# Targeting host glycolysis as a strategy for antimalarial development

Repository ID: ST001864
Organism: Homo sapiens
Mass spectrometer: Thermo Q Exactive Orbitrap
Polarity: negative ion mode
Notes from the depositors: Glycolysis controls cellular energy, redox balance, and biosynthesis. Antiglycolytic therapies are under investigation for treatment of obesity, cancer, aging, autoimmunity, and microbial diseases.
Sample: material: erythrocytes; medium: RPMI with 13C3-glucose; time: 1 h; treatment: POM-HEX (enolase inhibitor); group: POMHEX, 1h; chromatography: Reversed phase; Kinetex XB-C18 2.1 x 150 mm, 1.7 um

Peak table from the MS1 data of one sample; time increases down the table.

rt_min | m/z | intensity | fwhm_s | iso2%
0.81 | 210.921 | 7.7e3 | 45 | -
0.81 | 187.133 | 6.4e3 | 6 | -
0.82 | 61.988 | 6.4e3 | 10 | -
0.82 | 211.133 | 5.6e3 | 13 | -
0.83 | 154.995 | 7.5e3 | 27 | -
0.83 | 125.927 | 6.9e3 | 10 | -
0.85 | 167.056 | 8.4e3 | 10 | -
0.86 | 167.081 | 7.2e3 | 12 | -
0.87 | 75.026 | 8.7e3 | 30 | -
0.87 | 142.013 | 8.5e3 | 27 | -
0.90 | 94.039 | 7.9e3 | 23 | -
0.90 | 115.021 | 7.3e3 | 10 | -
0.91 | 89.924 | 8.4e3 | 24 | -
0.91 | 157.097 | 6.6e3 | 5 | -
0.92 | 73.039 | 7.5e3 | 11 | -
0.94 | 219.175 | 9.4e3 | 24 | -
0.94 | 161.063 | 7.8e3 | 20 | -
0.94 | 173.056 | 7.8e3 | 11 | -
0.94 | 151.014 | 6.2e3 | 17 | -
0.94 | 125.023 | 5.9e3 | 16 | -
0.95 | 123.044 | 6.9e3 | 11 | -
0.95 | 138.909 | 6.6e3 | 9 | -
0.96 | 107.925 | 6.5e3 | 9 | -
0.98 | 74.031 | 7.3e3 | 11 | -
0.99 | 187.009 | 8.1e3 | 7 | -
0.99 | 61.988 | 7.2e3 | 4 | -
0.99 | 141.010 | 5.7e3 | 9 | -
0.99 | 63.991 | 5.6e3 | 6 | -
1.00 | 140.081 | 7.0e3 | 9 | -
1.02 | 168.065 | 9.0e3 | 9 | -
1.02 | 187.071 | 7.3e3 | 14 | -
1.02 | 159.101 | 7.0e3 | 6 | -
1.02 | 183.138 | 6.2e3 | 14 | -
1.03 | 129.065 | 9.0e3 | 26 | -
1.03 | 184.984 | 8.7e3 | 8 | -
1.03 | 211.133 | 8.4e3 | 9 | -
1.03 | 369.925 | 7.7e3 | 5 | -
1.03 | 106.917 | 7.6e3 | 5 | -
1.03 | 183.040 | 6.9e3 | 4 | -
1.03 | 165.029 | 6.5e3 | 5 | -
1.03 | 164.070 | 6.2e3 | 10 | -
1.04 | 88.047 | 9.9e3 | 20 | -
1.04 | 143.008 | 8.7e3 | 24 | -
1.04 | 97.028 | 8.6e3 | 36 | -
1.04 | 159.014 | 8.4e3 | 9 | -
1.04 | 143.081 | 8.1e3 | 17 | -
1.04 | 219.098 | 8.0e3 | 55 | -
1.06 | 217.853 | 6.1e3 | 14 | -
1.08 | 250.144 | 8.2e3 | 27 | -
1.09 | 225.087 | 7.4e3 | 23 | -
1.49 | 114.948 | 8.0e3 | 6 | -
1.54 | 125.949 | 9.6e3 | 3 | -
1.54 | 218.852 | 8.6e3 | 6 | -
1.54 | 194.097 | 8.5e3 | 4 | -
1.54 | 237.018 | 7.6e3 | 5 | -
1.59 | 130.094 | 9.6e3 | 14 | -
1.60 | 189.979 | 8.7e3 | 16 | -
1.60 | 163.039 | 8.0e3 | 7 | -
1.62 | 125.927 | 9.7e3 | 14 | -
1.64 | 338.066 | 9.1e3 | 11 | -
1.64 | 161.063 | 7.6e3 | 7 | -
1.64 | 134.888 | 6.6e3 | 8 | -
1.66 | 250.144 | 7.7e3 | 7 | -
1.66 | 164.034 | 7.1e3 | 10 | -
1.66 | 118.968 | 7.0e3 | 7 | -
1.67 | 393.963 | 9.0e3 | 6 | -
1.67 | 116.024 | 8.8e3 | 9 | -
1.67 | 162.102 | 8.7e3 | 21 | -
1.68 | 103.030 | 8.7e3 | 9 | -
1.70 | 232.869 | 8.9e3 | 17 | -
1.70 | 177.058 | 7.2e3 | 9 | -
1.72 | 155.009 | 8.7e3 | 6 | -
1.75 | 131.008 | 6.2e3 | 8 | -
1.76 | 89.924 | 6.5e3 | 13 | -
1.77 | 106.979 | 8.2e3 | 9 | -
1.77 | 426.022 | 7.6e3 | 19 | -
1.77 | 88.010 | 6.8e3 | 6 | -
1.79 | 115.021 | 8.7e3 | 17 | -
1.79 | 98.042 | 8.6e3 | 31 | -
1.79 | 169.122 | 7.9e3 | 8 | -
1.79 | 98.972 | 7.7e3 | 13 | -
1.79 | 127.075 | 7.6e3 | 28 | -
1.79 | 91.930 | 6.6e3 | 20 | -
1.80 | 100.984 | 7.6e3 | 10 | -
1.80 | 185.056 | 7.5e3 | 10 | -
1.81 | 109.998 | 7.9e3 | 15 | -
1.81 | 94.039 | 6.5e3 | 7 | -
1.83 | 209.057 | 9.0e3 | 18 | -
1.84 | 155.070 | 8.7e3 | 7 | -
1.85 | 159.101 | 8.9e3 | 66 | -
1.85 | 171.047 | 8.3e3 | 37 | -
1.85 | 183.004 | 8.0e3 | 6 | -
1.85 | 225.087 | 8.0e3 | 50 | -
1.85 | 138.889 | 7.2e3 | 7 | -
1.85 | 211.133 | 7.0e3 | 9 | -
1.87 | 228.204 | 8.5e3 | 25 | -
1.87 | 109.022 | 7.1e3 | 6 | -
1.88 | 203.082 | 8.8e3 | 42 | -
1.88 | 171.065 | 7.8e3 | 9 | -
1.89 | 157.011 | 8.5e3 | 20 | -
1.89 | 200.173 | 6.7e3 | 6 | -
1.91 | 237.974 | 8.1e3 | 15 | -
1.91 | 189.978 | 8.1e3 | 8 | -
1.91 | 167.056 | 7.8e3 | 7 | -
1.92 | 308.072 | 9.0e3 | 14 | -
1.92 | 144.040 | 8.1e3 | 7 | -
1.92 | 125.927 | 6.3e3 | 21 | -
1.93 | 142.013 | 6.5e3 | 4 | -
1.95 | 96.031 | 8.7e3 | 14 | -
1.95 | 173.117 | 8.0e3 | 58 | -
1.95 | 159.065 | 7.7e3 | 9 | -
1.95 | 94.039 | 7.4e3 | 10 | -
1.95 | 124.002 | 6.9e3 | 6 | -
1.95 | 143.081 | 6.6e3 | 7 | -
1.95 | 193.061 | 6.3e3 | 5 | -
1.96 | 116.931 | 8.0e3 | 3 | -
1.96 | 142.086 | 6.7e3 | 12 | -
1.96 | 141.010 | 5.9e3 | 9 | -
1.97 | 111.044 | 9.5e3 | 38 | -
1.97 | 118.049 | 8.1e3 | 10 | -
1.97 | 80.000 | 6.7e3 | 7 | -
1.99 | 168.029 | 6.6e3 | 11 | -
2.00 | 195.077 | 7.0e3 | 13 | -
2.03 | 152.070 | 8.0e3 | 10 | -
2.03 | 121.050 | 7.1e3 | 20 | -
2.04 | 173.046 | 7.5e3 | 12 | -
2.04 | 142.013 | 7.3e3 | 9 | -
2.05 | 155.070 | 7.5e3 | 8 | -
2.05 | 83.049 | 5.9e3 | 5 | -
2.07 | 212.074 | 9.1e3 | 45 | -
2.07 | 194.988 | 6.9e3 | 11 | -
2.07 | 89.924 | 6.7e3 | 14 | -
2.09 | 250.144 | 7.2e3 | 4 | -
2.09 | 103.029 | 6.7e3 | 4 | -
2.09 | 118.968 | 6.2e3 | 8 | -
2.12 | 68.014 | 9.9e3 | 3 | -
2.12 | 102.063 | 8.9e3 | 59 | -
2.12 | 143.008 | 7.5e3 | 7 | -
2.12 | 106.917 | 7.0e3 | 5 | -
2.12 | 235.046 | 6.1e3 | 7 | -
2.12 | 142.061 | 5.8e3 | 7 | -
2.12 | 238.119 | 5.7e3 | 4 | -
2.13 | 183.040 | 8.5e3 | 12 | -
2.13 | 116.931 | 7.4e3 | 14 | -
2.13 | 125.023 | 7.2e3 | 35 | -
2.15 | 115.002 | 8.2e3 | 16 | -
2.15 | 161.011 | 7.3e3 | 8 | -
2.15 | 213.149 | 6.9e3 | 11 | -
2.15 | 138.038 | 6.9e3 | 13 | -
2.15 | 82.016 | 6.6e3 | 23 | -
2.15 | 195.051 | 6.5e3 | 5 | -
2.16 | 237.973 | 9.3e3 | 6 | -
2.16 | 218.958 | 7.3e3 | 13 | -
2.16 | 211.133 | 7.2e3 | 20 | -
2.16 | 161.063 | 6.2e3 | 5 | -
2.16 | 167.081 | 5.8e3 | 5 | -
2.16 | 223.028 | 5.7e3 | 3 | -
2.19 | 167.056 | 8.5e3 | 8 | -
2.19 | 172.957 | 7.2e3 | 12 | -
2.19 | 192.077 | 6.3e3 | 9 | -
2.20 | 61.988 | 6.6e3 | 6 | -
2.21 | 95.979 | 8.8e3 | 11 | -
2.21 | 219.098 | 7.0e3 | 15 | -
2.21 | 190.985 | 6.3e3 | 5 | -
2.24 | 195.051 | 7.7e3 | 31 | -
2.25 | 185.081 | 8.4e3 | 34 | -
2.25 | 75.035 | 7.4e3 | 17 | -
2.25 | 250.144 | 7.3e3 | 7 | -
2.25 | 147.967 | 6.4e3 | 9 | -
2.27 | 180.049 | 9.3e3 | 20 | -
2.28 | 73.039 | 8.7e3 | 62 | -
2.28 | 152.967 | 7.5e3 | 6 | -
2.28 | 164.034 | 7.2e3 | 11 | -
2.28 | 183.040 | 6.7e3 | 6 | -
2.28 | 76.002 | 6.1e3 | 9 | -
2.30 | 83.021 | 9.3e3 | 37 | -
2.30 | 118.968 | 6.6e3 | 6 | -
2.30 | 143.081 | 6.1e3 | 16 | -
2.30 | 225.062 | 6.1e3 | 7 | -
2.32 | 205.072 | 9.9e3 | 10 | -
2.32 | 434.265 | 9.7e3 | 17 | -
2.32 | 148.039 | 8.4e3 | 25 | -
2.32 | 165.029 | 7.6e3 | 24 | -
2.32 | 178.050 | 7.0e3 | 10 | -
2.32 | 186.051 | 6.9e3 | 27 | -
2.32 | 61.988 | 6.8e3 | 5 | -
2.32 | 69.009 | 6.7e3 | 11 | -
2.34 | 172.097 | 7.0e3 | 9 | -
2.35 | 142.013 | 7.8e3 | 21 | -
2.35 | 116.931 | 7.1e3 | 6 | -
2.35 | 125.927 | 6.4e3 | 18 | -
2.35 | 209.067 | 6.2e3 | 6 | -
2.36 | 116.042 | 8.2e3 | 47 | -
2.36 | 75.018 | 6.6e3 | 7 | -
2.36 | 141.010 | 6.0e3 | 14 | -
2.37 | 86.000 | 7.7e3 | 27 | -
2.39 | 143.008 | 8.1e3 | 12 | -
2.39 | 103.029 | 7.5e3 | 14 | -
2.39 | 197.092 | 7.2e3 | 8 | -
2.39 | 118.931 | 6.9e3 | 7 | -
2.39 | 187.133 | 6.4e3 | 9 | -
2.39 | 77.012 | 6.1e3 | 16 | -
2.40 | 168.077 | 9.7e3 | 22 | -
2.40 | 173.081 | 8.6e3 | 47 | -
2.40 | 196.061 | 8.5e3 | 33 | -
2.40 | 185.056 | 7.5e3 | 17 | -
2.43 | 163.039 | 6.4e3 | 4 | -
2.46 | 149.023 | 8.3e3 | 11 | -
2.46 | 338.060 | 7.4e3 | 3 | -
2.47 | 237.973 | 9.3e3 | 23 | -
2.47 | 246.074 | 8.6e3 | 22 | -
2.47 | 157.011 | 8.1e3 | 13 | -
2.47 | 118.950 | 7.5e3 | 11 | -
2.47 | 264.160 | 7.1e3 | 11 | -
2.47 | 108.055 | 6.2e3 | 6 | -
2.49 | 74.031 | 7.0e3 | 9 | -
2.49 | 88.010 | 5.9e3 | 6 | -
2.51 | 109.022 | 8.9e3 | 56 | -
2.51 | 99.055 | 6.4e3 | 7 | -
2.52 | 192.077 | 6.6e3 | 3 | -
2.53 | 151.014 | 6.8e3 | 10 | -
2.55 | 198.051 | 8.1e3 | 32 | -
2.55 | 91.930 | 7.7e3 | 34 | -
2.55 | 121.050 | 7.6e3 | 9 | -
2.56 | 193.061 | 7.1e3 | 9 | -
2.56 | 211.133 | 7.1e3 | 12 | -
2.56 | 115.021 | 6.9e3 | 18 | -
2.57 | 116.931 | 7.6e3 | 8 | -
2.57 | 232.869 | 7.6e3 | 11 | -
2.57 | 83.049 | 5.9e3 | 8 | -
2.59 | 172.097 | 6.5e3 | 6 | -
2.60 | 118.968 | 6.9e3 | 6 | -
2.61 | 250.144 | 9.7e3 | 21 | -
2.61 | 119.008 | 8.6e3 | 57 | -
2.61 | 157.011 | 7.9e3 | 21 | -
2.61 | 145.050 | 7.4e3 | 6 | -
2.61 | 149.023 | 6.6e3 | 8 | -
2.63 | 370.922 | 8.6e3 | 9 | -
2.63 | 169.122 | 7.6e3 | 31 | -
2.63 | 174.946 | 6.5e3 | 5 | -
2.64 | 116.919 | 8.3e3 | 15 | -
2.64 | 89.924 | 7.5e3 | 16 | -
2.64 | 143.990 | 7.3e3 | 22 | -
2.64 | 95.979 | 7.1e3 | 9 | -
2.65 | 106.917 | 7.4e3 | 24 | -
2.65 | 219.175 | 7.3e3 | 33 | -
2.65 | 69.009 | 5.7e3 | 11 | -
2.67 | 118.931 | 6.3e3 | 13 | -
2.69 | 131.008 | 6.4e3 | 9 | -
2.69 | 94.039 | 6.3e3 | 14 | -
2.71 | 165.054 | 5.3e3 | 5 | -
2.72 | 173.046 | 6.9e3 | 6 | -
2.72 | 142.086 | 6.8e3 | 14 | -
2.72 | 218.958 | 6.7e3 | 4 | -
2.72 | 318.974 | 6.1e3 | 6 | -
2.73 | 260.104 | 6.6e3 | 10 | -
2.73 | 77.012 | 6.6e3 | 13 | -
2.73 | 167.081 | 5.3e3 | 9 | -
2.75 | 88.047 | 8.5e3 | 23 | -
2.75 | 264.160 | 6.9e3 | 7 | -
2.75 | 219.098 | 6.5e3 | 15 | -
2.75 | 168.077 | 6.3e3 | 6 | -
2.75 | 225.087 | 6.1e3 | 9 | -
2.77 | 183.040 | 7.1e3 | 23 | -
2.77 | 171.065 | 6.4e3 | 10 | -
2.77 | 238.119 | 6.2e3 | 10 | -
2.79 | 201.112 | 5.8e3 | 6 | -
2.80 | 187.096 | 7.8e3 | 42 | -
2.80 | 124.002 | 6.6e3 | 7 | -
2.80 | 192.077 | 6.2e3 | 5 | -
2.81 | 178.050 | 7.9e3 | 9 | -
2.81 | 194.988 | 7.5e3 | 7 | -
2.83 | 88.047 | 8.6e3 | 10 | -
2.83 | 125.927 | 7.4e3 | 5 | -
2.83 | 161.063 | 6.7e3 | 17 | -
2.83 | 88.010 | 6.3e3 | 9 | -
2.83 | 61.988 | 6.2e3 | 14 | -
2.84 | 195.077 | 7.1e3 | 9 | -
2.85 | 125.023 | 7.3e3 | 20 | -
2.88 | 270.942 | 8.1e3 | 9 | -
2.88 | 434.266 | 7.9e3 | 15 | -
2.88 | 168.029 | 6.3e3 | 7 | -
2.88 | 61.988 | 5.9e3 | 5 | -
2.89 | 172.957 | 7.7e3 | 6 | -
2.89 | 250.144 | 7.3e3 | 4 | -
2.89 | 148.039 | 7.3e3 | 6 | -
2.89 | 232.869 | 6.7e3 | 7 | -
2.89 | 60.007 | 6.2e3 | 9 | -
2.89 | 130.058 | 5.8e3 | 9 | -
2.89 | 191.074 | 5.8e3 | 6 | -
2.90 | 141.054 | 7.7e3 | 12 | -
2.90 | 116.919 | 6.8e3 | 10 | -
2.90 | 99.055 | 6.3e3 | 13 | -
2.93 | 205.072 | 6.6e3 | 5 | -
